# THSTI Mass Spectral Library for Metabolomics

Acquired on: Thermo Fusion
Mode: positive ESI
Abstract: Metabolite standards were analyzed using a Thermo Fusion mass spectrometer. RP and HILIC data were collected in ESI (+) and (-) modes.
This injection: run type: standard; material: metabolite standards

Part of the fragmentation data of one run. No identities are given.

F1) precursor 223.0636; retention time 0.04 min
55.9148 40.5; 131.9878 65.6; 141.9370 40.1; 169.1304 40.7; 209.0127 100.0

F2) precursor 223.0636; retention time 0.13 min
84.0006 43.7; 94.9757 46.9; 100.0403 41.4; 149.0245 45.6; 209.0129 100.0

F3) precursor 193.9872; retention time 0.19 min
56.3605 7.2; 63.1114 7.6; 81.7595 6.4; 82.8123 6.8; 84.2261 6.7; 94.1282 6.5; 98.4417 6.1; 100.3202 7.4; 135.0451 25.7; 168.9666 6.5; 173.5201 100.0; 173.5294 19.6; 181.4425 7.0; 187.5378 6.6

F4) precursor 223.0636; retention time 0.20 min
63.9449 20.8; 64.0870 22.2; 91.0580 20.9; 169.9341 27.9; 209.0133 100.0

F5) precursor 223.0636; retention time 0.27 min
64.9630 79.8; 66.9376 71.1; 149.0240 91.2; 209.0128 100.0

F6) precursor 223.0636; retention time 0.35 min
88.8891 58.2; 135.1768 53.4; 169.9341 100.0; 182.1396 48.6

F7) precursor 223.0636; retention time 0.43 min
87.0001 37.3; 99.1225 38.5; 169.9344 50.6; 173.7966 46.3; 192.9654 45.6; 200.8960 38.6; 209.0125 100.0

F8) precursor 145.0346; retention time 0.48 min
84.9604 100.0; 85.9636 2.2; 86.9935 7.1; 99.0298 2.5; 102.9712 10.6; 105.0042 8.9; 117.0398 19.8; 130.9828 2.5; 135.0513 6.5

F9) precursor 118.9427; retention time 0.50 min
82.0889 6.0; 86.9935 83.3; 90.9483 8.9; 101.1401 6.4; 105.0042 100.0

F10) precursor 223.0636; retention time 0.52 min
84.9604 100.0; 86.9564 56.3; 95.9653 48.0; 169.8516 56.3

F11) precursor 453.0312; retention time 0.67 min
116.9881 13.4; 140.0042 5.3; 142.0189 30.1; 158.0148 11.2; 160.9780 4.6; 176.0246 22.0; 183.9943 4.5; 184.9786 15.1; 186.0089 23.3; 202.0037 24.5; 202.9883 5.0; 205.9759 5.6; 229.9986 100.0; 248.0098 23.1

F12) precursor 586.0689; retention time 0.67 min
142.0197 3.3; 176.0252 4.0; 186.0088 12.2; 202.0043 6.3; 229.9986 100.0; 230.9855 2.1; 231.0042 2.8; 232.0156 3.1; 248.0092 20.0; 257.9939 16.3; 315.1633 2.2; 319.9945 27.2; 459.0874 2.1; 534.7325 2.2

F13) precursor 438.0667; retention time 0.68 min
54.0415 6.2; 83.9797 9.1; 112.9930 9.0; 128.9862 6.6; 134.8795 7.0; 168.9091 8.6; 171.9928 12.1; 190.0026 100.0; 208.0136 59.0; 215.0353 14.9; 259.0247 8.8; 305.0323 36.8; 435.1245 7.8

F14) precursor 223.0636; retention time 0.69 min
105.0604 49.4; 128.0027 52.6; 207.2593 48.5; 209.0128 100.0

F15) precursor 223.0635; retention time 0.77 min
63.0508 24.9; 82.0771 25.1; 129.0488 24.1; 175.1739 22.4; 196.9247 21.7; 197.8818 20.9; 209.0133 100.0

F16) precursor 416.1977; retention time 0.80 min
136.0493 100.0; 154.0589 96.6; 220.1060 5.1; 292.3633 6.3; 383.9520 6.2

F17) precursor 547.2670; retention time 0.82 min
67.9703 6.2; 84.9226 6.4; 136.0494 29.0; 154.0589 100.0; 187.2353 6.8; 242.7749 6.0; 287.7198 6.9; 340.3918 6.0; 433.5267 6.7

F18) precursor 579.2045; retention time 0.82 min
111.1009 24.8; 174.2026 26.3; 202.8673 26.0; 255.0672 100.0; 273.0780 44.1; 299.0566 56.2; 366.0986 23.3

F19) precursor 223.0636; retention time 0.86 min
89.0143 40.6; 165.1102 46.8; 165.1716 40.2; 196.8458 50.2; 209.0123 100.0

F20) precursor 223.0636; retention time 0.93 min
96.9440 20.7; 142.9326 19.9; 157.0039 21.5; 168.2041 22.0; 173.8128 22.0; 177.0619 20.0; 180.8782 20.1; 206.2558 19.6; 209.0139 100.0

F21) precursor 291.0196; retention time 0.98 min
85.0138 30.2; 103.0250 100.0; 113.0088 12.4; 121.0353 15.1; 129.0399 33.3; 131.0192 50.6; 139.0251 16.9; 147.0151 20.2; 155.0202 17.9; 157.0348 72.7; 173.0298 43.6; 175.0459 13.4; 183.0154 5.4; 201.0258 7.7

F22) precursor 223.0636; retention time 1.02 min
70.0828 39.5; 108.9406 43.0; 117.1052 44.3; 137.8513 36.8; 154.8873 43.3; 209.0130 100.0

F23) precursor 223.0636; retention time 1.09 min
53.9520 71.7; 62.0563 65.7; 64.0436 57.6; 97.8827 60.2; 114.9484 67.2; 127.1106 64.9; 179.8574 74.0; 197.8968 66.7; 209.0126 100.0

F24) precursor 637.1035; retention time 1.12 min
81.0341 7.6; 108.9381 4.1; 112.0511 9.2; 128.0745 3.4; 134.0327 100.0; 200.9939 22.2; 219.0042 5.0; 272.9897 3.3; 304.7694 3.5; 312.0259 17.4; 330.0489 26.6; 392.0522 5.3; 600.4760 3.8; 600.5280 4.4

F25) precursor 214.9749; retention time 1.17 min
51.0521 3.2; 69.0316 2.9; 81.0703 3.4; 90.9483 3.8; 95.0862 6.1; 99.9487 3.3; 101.9645 4.0; 126.9601 18.6; 144.9649 3.5; 144.9708 13.9; 173.0423 13.4; 186.9805 35.3; 191.0528 16.5; 204.9908 100.0

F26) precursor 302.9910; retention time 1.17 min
58.9345 4.3; 89.9305 5.1; 116.9642 4.8; 142.9829 4.1; 184.2034 4.7; 186.9803 41.6; 204.9907 100.0; 231.0062 31.8; 264.3247 4.5

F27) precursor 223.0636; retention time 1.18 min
71.9226 42.2; 92.0628 44.0; 127.8787 51.2; 209.0124 100.0

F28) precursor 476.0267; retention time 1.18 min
74.9879 5.4; 81.0342 100.0; 112.0512 8.0; 263.9487 23.2; 343.9770 34.2; 389.2419 6.0

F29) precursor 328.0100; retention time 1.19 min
98.9847 8.6; 157.9784 21.2; 175.9887 7.2; 185.9734 19.3; 186.9811 16.4; 187.9881 100.0; 204.9920 30.9; 211.0038 81.3; 221.9943 9.6; 229.0164 7.1; 229.9875 20.5; 246.9908 18.5; 247.0271 19.2; 300.0168 10.1

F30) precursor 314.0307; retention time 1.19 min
61.0502 4.8; 68.0056 5.3; 84.9602 10.4; 89.1097 5.0; 104.9474 4.6; 185.9734 8.8; 187.9881 100.0; 189.0192 8.9; 204.9923 23.4; 211.0057 38.5; 300.0200 4.9; 304.7872 5.5

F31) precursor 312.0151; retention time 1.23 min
58.0088 4.5; 185.9725 100.0; 186.1032 4.8; 186.9758 5.6; 187.9893 26.8; 202.9766 26.0; 208.9894 11.5; 227.0000 5.8; 245.0111 5.4

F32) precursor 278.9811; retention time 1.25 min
105.0891 4.1; 141.9595 5.0; 149.0236 100.0; 176.1598 3.7; 184.9649 46.2; 202.9752 79.2; 208.8143 5.0; 220.9864 5.3; 253.9883 5.0

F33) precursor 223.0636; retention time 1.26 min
102.0986 84.8; 121.8488 96.1; 127.0228 78.2; 128.9210 76.9; 173.0944 81.2; 174.8648 83.5; 187.8993 87.7; 209.0144 100.0

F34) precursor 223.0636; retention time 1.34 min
88.9160 74.2; 167.8956 69.5; 168.1917 58.9; 209.0129 100.0

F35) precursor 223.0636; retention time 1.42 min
51.0783 75.9; 85.0863 79.2; 203.2097 100.0; 209.0140 80.2

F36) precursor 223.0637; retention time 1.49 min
55.0491 18.4; 57.9281 19.8; 66.9469 23.8; 77.0732 21.2; 206.0807 22.6; 209.0136 100.0

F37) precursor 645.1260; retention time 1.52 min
53.9194 3.3; 62.9091 3.9; 101.8962 3.4; 169.2104 3.5; 374.0321 100.0; 375.0371 6.5; 453.0457 3.7

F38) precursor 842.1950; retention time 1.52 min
51.9339 3.4; 110.9839 3.4; 131.8528 3.8; 154.0111 4.8; 219.0116 4.1; 293.9991 3.8; 374.0323 100.0; 375.0387 7.0; 538.9677 3.8; 581.8292 5.2; 595.0530 3.9; 605.9532 4.4; 742.4363 4.4; 794.6603 4.4

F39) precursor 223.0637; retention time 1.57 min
55.9690 53.6; 66.0409 59.0; 68.0483 47.0; 209.0129 100.0

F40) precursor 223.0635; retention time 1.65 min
87.0388 39.7; 120.1589 38.8; 141.0784 45.0; 209.0128 100.0

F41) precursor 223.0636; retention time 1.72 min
74.8824 42.6; 147.0880 48.7; 150.8880 43.7; 185.2018 50.9; 192.8711 55.2; 195.0380 100.0; 209.0128 75.2

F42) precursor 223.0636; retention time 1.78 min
75.9031 38.4; 89.0771 36.5; 100.9228 43.1; 122.9854 40.7; 152.0805 48.0; 187.2241 47.6; 202.9138 47.0; 209.0124 100.0

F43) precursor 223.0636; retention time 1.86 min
112.9877 25.8; 124.0848 27.3; 176.9393 23.5; 209.0133 100.0

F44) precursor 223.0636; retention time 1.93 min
52.0064 50.9; 75.9774 56.6; 77.9050 49.4; 91.0582 66.1; 97.8914 54.8; 209.0130 100.0

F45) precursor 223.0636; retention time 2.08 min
50.0132 52.6; 50.0406 47.1; 54.0198 45.8; 169.9339 77.3; 209.0127 100.0

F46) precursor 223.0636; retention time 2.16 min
58.0801 50.3; 90.9479 59.4; 101.1035 56.7; 101.9774 46.1; 137.9647 59.0; 138.9515 44.6; 154.0417 52.3; 164.1241 41.4; 209.0130 100.0

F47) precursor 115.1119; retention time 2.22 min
81.0009 8.2; 90.9483 11.8; 91.0581 100.0; 95.0166 10.1

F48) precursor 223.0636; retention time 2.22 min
70.9122 39.3; 75.0918 47.7; 124.9163 49.3; 209.0126 100.0

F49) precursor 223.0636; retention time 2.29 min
66.0719 49.7; 97.0650 46.6; 97.9207 57.2; 209.0130 100.0

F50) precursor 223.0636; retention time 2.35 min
73.9206 24.7; 104.8588 21.4; 131.9877 21.9; 138.1243 21.3; 139.0228 20.5; 145.1102 23.2; 149.0248 31.4; 209.0132 100.0

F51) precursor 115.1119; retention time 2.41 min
78.8742 6.1; 81.0008 8.6; 87.0344 5.5; 90.9456 5.8; 90.9484 38.5; 91.0576 100.0; 95.0166 15.4; 96.9958 11.6; 108.9591 10.5; 113.0700 6.8

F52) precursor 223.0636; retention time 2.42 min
60.9537 48.2; 83.0983 51.9; 83.1047 52.0; 117.9811 48.7; 185.8891 46.8; 209.0128 100.0

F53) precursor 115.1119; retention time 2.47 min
81.0008 9.6; 90.9485 34.7; 91.0576 100.0; 95.0166 12.0; 96.9960 6.4; 97.9742 5.9; 108.9591 14.9

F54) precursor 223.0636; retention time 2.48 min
80.8812 50.0; 81.0756 45.2; 115.9097 47.1; 209.0134 100.0

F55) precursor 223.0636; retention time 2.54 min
114.9344 46.1; 116.9173 48.5; 140.8661 50.3; 202.7612 50.5; 209.0133 100.0

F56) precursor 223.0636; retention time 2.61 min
57.5408 20.7; 57.7458 20.8; 60.2143 22.1; 122.9818 22.7; 145.1226 21.8; 173.5237 100.0; 209.0131 46.0

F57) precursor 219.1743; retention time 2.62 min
58.5995 6.6; 86.1505 5.4; 125.8024 6.6; 130.9797 8.8; 173.5208 100.0; 203.1442 10.0; 213.2933 7.2; 219.1755 10.1

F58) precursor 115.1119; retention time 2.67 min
66.9249 5.7; 67.9476 5.5; 81.0008 10.8; 90.9486 31.2; 91.0582 100.0; 95.0171 10.0; 96.9958 7.2; 108.9591 12.9

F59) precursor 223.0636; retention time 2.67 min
90.0749 44.8; 122.1219 48.4; 201.0987 44.0; 209.0133 100.0; 219.8812 49.0

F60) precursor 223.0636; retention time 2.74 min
87.9206 69.0; 94.1048 88.2; 94.9290 81.8; 118.0915 78.3; 145.8759 73.0; 169.1028 71.2; 169.1410 70.0; 182.1135 77.3; 184.0623 69.3; 209.0126 100.0

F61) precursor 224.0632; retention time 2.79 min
56.5709 12.1; 69.7840 15.5; 74.3974 13.1; 75.3756 13.0; 82.5421 12.0; 124.4696 13.8; 142.8941 12.5; 143.0968 15.9; 150.3353 13.3; 172.7283 13.6; 173.5202 100.0

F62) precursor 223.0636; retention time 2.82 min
51.5710 19.2; 53.6169 23.4; 66.4997 19.4; 89.6656 18.1; 91.9809 18.9; 113.8165 20.9; 173.5252 100.0; 191.3514 20.4; 209.0138 79.1; 211.0567 17.5

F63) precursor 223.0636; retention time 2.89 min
58.9249 50.6; 65.9567 47.7; 133.1223 51.5; 163.0655 62.5; 169.0733 53.3; 177.8755 61.2; 203.8993 51.6; 209.0132 100.0

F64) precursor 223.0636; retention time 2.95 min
58.0632 51.6; 83.9463 47.9; 111.8810 46.0; 132.9246 48.8; 209.0132 100.0; 209.1701 54.6

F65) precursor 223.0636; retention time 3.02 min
67.1211 14.4; 95.8226 13.7; 167.9741 16.3; 173.5247 100.0; 209.0122 33.5; 212.3062 15.0

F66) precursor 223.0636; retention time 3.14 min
53.1254 17.4; 54.9906 15.9; 94.8061 19.0; 112.1694 17.6; 114.0462 15.8; 118.1672 15.7; 118.6249 16.5; 122.2015 16.9; 134.4521 17.6; 173.5204 100.0; 209.0129 25.4

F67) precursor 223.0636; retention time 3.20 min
83.8937 45.8; 89.0007 48.0; 95.9718 46.4; 199.1311 46.9; 209.0133 100.0; 215.8027 46.3

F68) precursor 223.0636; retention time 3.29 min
54.6325 10.3; 66.7520 9.6; 70.1287 9.2; 70.7963 9.2; 72.5078 9.1; 173.5251 100.0; 209.0130 31.6; 220.6327 10.4

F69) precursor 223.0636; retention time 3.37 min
67.0209 51.6; 94.0120 46.9; 95.0604 50.7; 122.1285 49.7; 209.0130 100.0; 219.7994 58.2

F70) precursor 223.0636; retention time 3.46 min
53.1344 6.2; 66.6975 7.7; 69.1332 7.0; 75.1370 8.8; 103.7389 6.7; 108.0372 7.1; 173.5245 100.0; 192.9662 7.7; 209.0124 11.5

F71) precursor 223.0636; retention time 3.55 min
51.9595 58.7; 171.0240 55.3; 193.8336 64.8; 209.0133 100.0

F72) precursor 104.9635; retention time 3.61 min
86.9935 11.5; 90.9484 8.0; 91.0577 100.0; 95.0500 31.5; 103.0548 8.4

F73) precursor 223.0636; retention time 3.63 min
114.9833 91.6; 117.9816 82.7; 209.0134 100.0; 209.9324 88.5

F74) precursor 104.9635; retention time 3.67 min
64.8832 6.0; 81.0010 6.6; 86.9933 13.1; 90.9483 10.1; 91.0576 100.0; 95.0498 22.4; 103.0552 8.0

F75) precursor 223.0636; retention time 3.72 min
50.0256 63.2; 74.9545 66.4; 106.8642 68.6; 148.8942 65.9; 194.9956 72.6; 209.0128 100.0

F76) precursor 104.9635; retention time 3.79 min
86.9933 6.0; 90.9484 12.2; 91.0582 100.0; 95.0499 9.7

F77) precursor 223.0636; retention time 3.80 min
60.6224 9.3; 73.8685 9.2; 73.9542 7.4; 74.4113 7.7; 79.1328 8.3; 131.8269 8.9; 136.6846 10.6; 173.5195 100.0; 173.5288 31.8

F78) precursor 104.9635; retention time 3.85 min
60.9224 6.0; 77.9846 6.6; 90.9484 6.1; 91.0582 100.0; 95.0164 7.6; 95.0499 12.4

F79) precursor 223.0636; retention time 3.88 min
105.8766 66.1; 128.9713 71.3; 189.9072 78.4; 203.9935 69.3; 209.0136 100.0

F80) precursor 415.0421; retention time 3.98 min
57.0486 5.5; 126.8632 4.6; 207.9930 5.9; 224.9946 77.2; 268.9843 100.0; 272.1306 5.1; 277.9995 24.5; 286.9978 6.6

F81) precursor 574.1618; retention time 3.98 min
118.1286 4.4; 159.0285 17.9; 159.1201 4.4; 174.0388 100.0; 181.8933 5.4; 256.1421 4.8; 306.0810 40.3; 385.9155 4.5

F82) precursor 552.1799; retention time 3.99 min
149.9655 3.0; 152.0568 100.0; 156.0227 3.4; 159.8770 2.9; 165.1137 2.7; 265.2491 3.1; 353.9174 3.5; 369.7308 3.1; 426.3873 4.1; 452.8317 3.8; 466.9659 3.5

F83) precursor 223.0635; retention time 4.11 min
66.9535 58.7; 88.0437 62.5; 107.9007 63.0; 119.9985 61.4; 129.0437 65.4; 195.9846 60.4; 209.0126 100.0

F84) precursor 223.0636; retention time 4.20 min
85.0495 48.8; 108.1194 58.9; 131.9875 86.4; 143.0461 52.6; 209.0130 100.0

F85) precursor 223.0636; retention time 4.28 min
56.0815 80.9; 75.9426 98.7; 99.9263 100.0; 131.9877 100.0

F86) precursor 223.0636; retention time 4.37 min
54.9123 61.2; 79.9749 58.8; 87.0912 54.4; 93.0254 63.6; 144.1588 74.9; 209.0125 100.0

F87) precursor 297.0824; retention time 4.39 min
53.8967 20.5; 117.9652 21.4; 191.1138 26.0; 216.0313 22.9; 267.0009 29.6; 283.0331 100.0

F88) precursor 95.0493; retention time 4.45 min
52.9514 4.9; 95.0500 100.0

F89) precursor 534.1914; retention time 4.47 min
56.0517 5.8; 71.0551 5.7; 144.9754 5.7; 147.8163 5.5; 204.0346 7.5; 212.1637 5.5; 222.0437 100.0; 240.0563 33.9; 300.6848 6.8; 315.1254 6.6; 369.1127 61.7

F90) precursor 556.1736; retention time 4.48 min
72.0265 8.4; 112.9538 8.9; 128.9983 8.4; 153.9173 8.8; 352.4347 9.9; 384.2831 9.6; 391.0939 100.0; 523.1380 11.4; 544.4142 8.8

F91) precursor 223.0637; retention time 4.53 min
83.0109 67.2; 209.0132 100.0; 209.7795 83.5; 211.0239 71.2; 215.8871 85.4; 221.0544 78.1
